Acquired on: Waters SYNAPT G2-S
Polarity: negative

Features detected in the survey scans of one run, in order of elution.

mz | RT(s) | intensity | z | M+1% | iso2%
612.776 | 72 | 2.6e2 | - | - | -
262.927 | 72 | 1.9e2 | - | - | -
408.856 | 73 | 4.2e2 | - | - | -
489.802 | 73 | 3.5e2 | - | - | -
618.826 | 73 | 3.3e2 | - | - | -
222.960 | 73 | 3.0e2 | - | - | -
544.795 | 73 | 2.6e2 | - | - | -
420.905 | 73 | 2.6e2 | - | - | -
482.818 | 73 | 2.4e2 | - | - | -
266.868 | 73 | 2.2e2 | - | - | -
412.795 | 73 | 2.1e2 | - | - | -
368.891 | 74 | 5.4e2 | - | - | -
158.893 | 74 | 3.3e2 | - | - | -
718.850 | 74 | 3.0e2 | - | - | -
161.895 | 74 | 2.1e2 | - | - | -
478.847 | 74 | 1.7e2 | - | - | -
444.867 | 75 | 7.2e2 | - | - | -
340.868 | 75 | 6.6e2 | - | - | -
322.906 | 75 | 6.2e2 | - | - | -
648.824 | 75 | 4.3e2 | - | - | -
582.777 | 75 | 3.0e2 | - | - | -
150.938 | 75 | 3.0e2 | - | - | -
132.927 | 75 | 2.5e2 | - | - | -
151.916 | 75 | 2.5e2 | - | - | -
598.749 | 75 | 2.1e2 | - | - | -
680.767 | 75 | 1.9e2 | - | - | -
392.886 | 76 | 5.9e2 | - | - | -
352.918 | 76 | 4.1e2 | - | - | -
254.927 | 76 | 4.1e2 | - | - | -
243.946 | 76 | 3.8e2 | - | - | -
340.835 | 76 | 3.5e2 | - | - | -
286.844 | 76 | 3.4e2 | - | - | -
536.838 | 76 | 3.3e2 | - | - | -
734.720 | 76 | 3.0e2 | - | - | -
165.903 | 76 | 2.5e2 | - | - | -
178.949 | 76 | 2.5e2 | - | - | -
274.879 | 76 | 2.2e2 | - | - | -
292.889 | 76 | 2.0e2 | - | - | -
396.890 | 77 | 4.8e2 | - | - | -
308.895 | 77 | 4.5e2 | - | - | -
634.798 | 79 | 5.2e2 | - | - | -
475.835 | 79 | 3.6e2 | - | - | -
264.853 | 79 | 2.8e2 | - | - | -
182.954 | 79 | 2.3e2 | - | - | -
362.851 | 80 | 5.9e2 | - | - | -
490.804 | 80 | 4.6e2 | - | - | -
453.924 | 80 | 3.9e2 | - | - | -
460.873 | 80 | 3.7e2 | - | - | -
216.945 | 80 | 2.5e2 | - | - | -
696.766 | 80 | 2.5e2 | - | - | -
311.934 | 80 | 2.4e2 | - | - | -
241.885 | 80 | 1.6e2 | - | - | -
790.811 | 80 | 1.6e2 | - | - | -
192.910 | 81 | 3.3e2 | - | - | -
114.990 | 81 | 3.0e2 | - | - | -
628.778 | 81 | 2.9e2 | - | - | -
524.813 | 81 | 2.8e2 | - | - | -
379.922 | 81 | 2.8e2 | - | - | -
598.850 | 81 | 2.7e2 | - | - | -
514.790 | 81 | 2.7e2 | - | - | -
230.882 | 81 | 2.7e2 | - | - | -
164.895 | 81 | 2.4e2 | - | - | -
261.847 | 81 | 1.8e2 | - | - | -
434.915 | 82 | 5.1e2 | - | - | -
451.884 | 82 | 3.9e2 | - | - | -
492.804 | 82 | 3.6e2 | - | - | -
167.911 | 82 | 3.4e2 | - | - | -
550.806 | 82 | 3.2e2 | - | - | -
560.793 | 82 | 3.0e2 | - | - | -
462.876 | 82 | 2.7e2 | - | - | -
618.799 | 82 | 2.6e2 | - | - | -
241.910 | 82 | 2.4e2 | - | - | -
456.825 | 82 | 2.3e2 | - | - | -
448.844 | 82 | 2.0e2 | - | - | -
350.886 | 82 | 1.6e2 | - | - | -
596.844 | 83 | 4.5e2 | - | - | -
534.874 | 83 | 4.1e2 | - | - | -
426.860 | 83 | 3.3e2 | - | - | -
728.847 | 83 | 2.8e2 | - | - | -
290.885 | 83 | 2.6e2 | - | - | -
166.924 | 83 | 2.5e2 | - | - | -
502.894 | 83 | 2.4e2 | - | - | -
181.978 | 83 | 2.1e2 | - | - | -
604.825 | 83 | 2.0e2 | - | - | -
248.859 | 83 | 1.8e2 | - | - | -
261.890 | 84 | 3.5e2 | - | - | -
521.913 | 84 | 3.4e2 | - | - | -
245.886 | 84 | 2.5e2 | - | - | -
150.938 | 84 | 2.3e2 | - | - | -
654.842 | 85 | 5.6e2 | - | - | -
196.922 | 85 | 5.5e2 | - | - | -
274.881 | 85 | 3.7e2 | - | - | -
576.862 | 85 | 3.1e2 | - | - | -
183.914 | 85 | 2.4e2 | - | - | -
524.846 | 85 | 2.3e2 | - | - | -
694.760 | 85 | 2.1e2 | - | - | -
379.818 | 85 | 2.0e2 | - | - | -
412.797 | 85 | 1.9e2 | - | - | -
397.858 | 86 | 5.3e2 | - | - | -
385.938 | 86 | 4.1e2 | - | - | -
